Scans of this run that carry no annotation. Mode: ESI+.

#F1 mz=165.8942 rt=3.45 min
62.929 ... 9999
64.926 ... 4931
77.038 ... 3398
89.059 ... 2656
91.053 ... 2500
67.053 ... 2175
81.069 ... 2151
79.054 ... 2106
123.080 ... 1496
95.084 ... 1384

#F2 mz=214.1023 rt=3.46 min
62.929 ... 9999
64.926 ... 4638
77.038 ... 2964
67.054 ... 2252
91.054 ... 2157
89.059 ... 2106
79.053 ... 1988
81.069 ... 1311
87.044 ... 1285
90.975 ... 1274

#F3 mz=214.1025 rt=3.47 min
62.928 ... 9999
64.926 ... 4128
77.038 ... 2959
67.054 ... 2237
79.054 ... 1987
71.048 ... 1935
89.059 ... 1783
105.068 ... 1556
73.028 ... 1553
91.053 ... 1514

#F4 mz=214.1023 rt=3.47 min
62.929 ... 9999
64.927 ... 4716
77.038 ... 3855
89.059 ... 2531
67.053 ... 2514
91.053 ... 2510
81.070 ... 2407
95.085 ... 2212
79.054 ... 1791
71.049 ... 1776

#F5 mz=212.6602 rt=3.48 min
62.929 ... 9999
64.927 ... 3715
91.053 ... 2849
77.038 ... 2768
89.059 ... 2496
67.053 ... 2488
79.054 ... 2364
81.069 ... 1886
71.048 ... 1518
102.091 ... 1366

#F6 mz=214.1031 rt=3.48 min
62.929 ... 9999
64.927 ... 4179
77.038 ... 4101
89.059 ... 3161
91.054 ... 2988
67.053 ... 2920
81.069 ... 2510
71.049 ... 2325
79.054 ... 1981
65.038 ... 1501

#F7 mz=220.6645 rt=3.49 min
62.928 ... 9999
64.926 ... 4025
77.038 ... 3530
67.053 ... 2746
89.059 ... 2379
91.054 ... 2099
81.070 ... 2049
79.054 ... 1810
71.049 ... 1633
95.085 ... 1601

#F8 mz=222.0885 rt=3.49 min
62.929 ... 9999
64.927 ... 4213
77.038 ... 3886
89.059 ... 2580
91.054 ... 2534
81.069 ... 2329
67.053 ... 1959
79.054 ... 1855
71.048 ... 1601
93.069 ... 1598

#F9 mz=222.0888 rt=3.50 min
62.929 ... 9999
64.927 ... 4399
77.038 ... 2702
67.054 ... 2568
91.054 ... 2427
89.059 ... 2146
81.069 ... 2138
71.048 ... 2040
79.054 ... 1622
105.070 ... 1435

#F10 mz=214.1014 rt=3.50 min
62.928 ... 9999
64.926 ... 4148
77.038 ... 3293
91.054 ... 2614
67.053 ... 2441
89.059 ... 2201
79.054 ... 2090
81.069 ... 1595
71.048 ... 1589
95.085 ... 1537

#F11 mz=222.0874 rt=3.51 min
62.928 ... 9999
64.927 ... 4558
77.038 ... 4099
91.054 ... 2414
67.053 ... 2356
79.054 ... 2221
81.069 ... 2064
71.049 ... 2004
89.059 ... 1813
70.065 ... 1534

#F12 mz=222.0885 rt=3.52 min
62.929 ... 9999
64.927 ... 4550
77.038 ... 3488
91.053 ... 3286
67.053 ... 2990
89.059 ... 2734
81.069 ... 2209
79.054 ... 2170
123.081 ... 1603
93.069 ... 1571

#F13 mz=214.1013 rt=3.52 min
62.928 ... 9999
64.926 ... 3950
67.054 ... 2993
77.038 ... 2793
91.053 ... 2398
79.053 ... 2390
89.059 ... 2359
71.049 ... 1975
81.069 ... 1534
69.069 ... 1505

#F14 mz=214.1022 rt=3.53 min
62.929 ... 9999
64.927 ... 4785
77.038 ... 3640
89.059 ... 3205
91.053 ... 2968
67.054 ... 2688
81.069 ... 2553
79.054 ... 2500
71.049 ... 2024
87.043 ... 1994

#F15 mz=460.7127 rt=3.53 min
62.928 ... 9999
64.927 ... 4191
79.053 ... 3164
81.069 ... 3061
89.059 ... 2961
77.038 ... 2678
91.054 ... 2425
67.054 ... 2093
71.048 ... 1661
69.069 ... 1625

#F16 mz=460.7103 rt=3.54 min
62.928 ... 9999
64.926 ... 4004
77.038 ... 3344
81.070 ... 2629
67.053 ... 2424
91.053 ... 2236
89.059 ... 2052
87.043 ... 1636
79.053 ... 1595
69.069 ... 1531

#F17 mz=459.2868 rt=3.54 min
62.929 ... 9999
64.927 ... 4375
77.038 ... 3564
67.053 ... 2724
89.059 ... 2514
91.053 ... 2479
79.054 ... 2228
81.069 ... 2215
87.043 ... 1756
105.069 ... 1618

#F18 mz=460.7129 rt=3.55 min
62.928 ... 9999
64.927 ... 5346
77.038 ... 4318
91.054 ... 2983
89.059 ... 2907
81.070 ... 2788
67.054 ... 2588
79.054 ... 2524
71.049 ... 2510
87.043 ... 2289

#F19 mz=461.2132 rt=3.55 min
62.928 ... 9999
64.927 ... 3593
89.059 ... 3217
77.038 ... 3012
67.053 ... 2978
79.054 ... 2583
91.054 ... 2101
102.090 ... 2099
93.069 ... 1896
81.069 ... 1699

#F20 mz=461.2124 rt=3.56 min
62.929 ... 9999
64.927 ... 4074
77.038 ... 3786
81.069 ... 3088
67.053 ... 2676
89.060 ... 2341
91.053 ... 2333
79.054 ... 2199
71.048 ... 1869
87.044 ... 1783

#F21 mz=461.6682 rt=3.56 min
62.923 ... 9999
67.047 ... 4060
64.920 ... 3903
77.031 ... 3625
79.046 ... 2773
91.045 ... 2534
89.050 ... 2400
65.032 ... 2112
81.061 ... 2092
102.080 ... 2042

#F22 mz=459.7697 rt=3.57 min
62.929 ... 9999
64.927 ... 4589
91.053 ... 3405
77.038 ... 3325
79.054 ... 2459
67.054 ... 2192
89.059 ... 2141
102.090 ... 2109
81.069 ... 1911
65.038 ... 1882

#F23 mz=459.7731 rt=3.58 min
62.928 ... 9999
64.927 ... 4509
77.038 ... 4304
89.059 ... 2988
81.069 ... 2912
91.053 ... 2685
67.054 ... 2551
79.054 ... 2137
65.039 ... 2046
87.043 ... 2031

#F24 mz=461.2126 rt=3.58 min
62.928 ... 9999
64.927 ... 5014
77.038 ... 3403
67.053 ... 2427
89.059 ... 2395
91.054 ... 2374
79.054 ... 2284
81.069 ... 2201
70.064 ... 2123
102.091 ... 1955

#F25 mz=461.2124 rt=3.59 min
62.929 ... 9999
64.927 ... 4304
77.038 ... 4206
67.054 ... 2876
81.069 ... 2519
79.054 ... 2174
89.059 ... 2007
105.069 ... 1808
80.051 ... 1599
91.053 ... 1587

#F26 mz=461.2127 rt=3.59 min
62.928 ... 9999
77.038 ... 4545
64.927 ... 4309
89.059 ... 3071
67.054 ... 2270
81.069 ... 1982
79.054 ... 1867
91.053 ... 1844
93.069 ... 1665
105.068 ... 1616

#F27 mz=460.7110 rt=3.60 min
62.929 ... 9999
64.927 ... 5175
77.038 ... 3752
89.059 ... 3127
79.054 ... 2834
67.053 ... 2832
91.054 ... 2481
81.070 ... 2242
87.043 ... 1864
71.048 ... 1804

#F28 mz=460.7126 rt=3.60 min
62.929 ... 9999
77.038 ... 3718
64.927 ... 3366
67.054 ... 2824
89.058 ... 2695
81.069 ... 2308
71.048 ... 2115
91.053 ... 2023
79.054 ... 2008
65.038 ... 1926

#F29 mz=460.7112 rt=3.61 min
62.929 ... 9999
64.927 ... 3928
77.038 ... 3166
89.059 ... 3154
67.053 ... 2152
91.054 ... 1770
71.048 ... 1700
93.069 ... 1692
79.054 ... 1562
87.043 ... 1542

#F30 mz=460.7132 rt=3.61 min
62.928 ... 9999
64.926 ... 3427
77.038 ... 3117
89.058 ... 2272
91.053 ... 2184
81.069 ... 1941
67.054 ... 1848
71.049 ... 1535
79.054 ... 1488
123.080 ... 1307

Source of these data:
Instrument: 6540 Q-TOF LC/MS
Preparation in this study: Purified toxin standards analysed by reverse-phase LC-MS/MS on an Agilent 6540 Q-TOF.
Run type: standard
Material: azaspiracid AZA-9
Project: MetaboLights MTBLS599 - GNPS Marine toxins spectral database for dereplication purpose
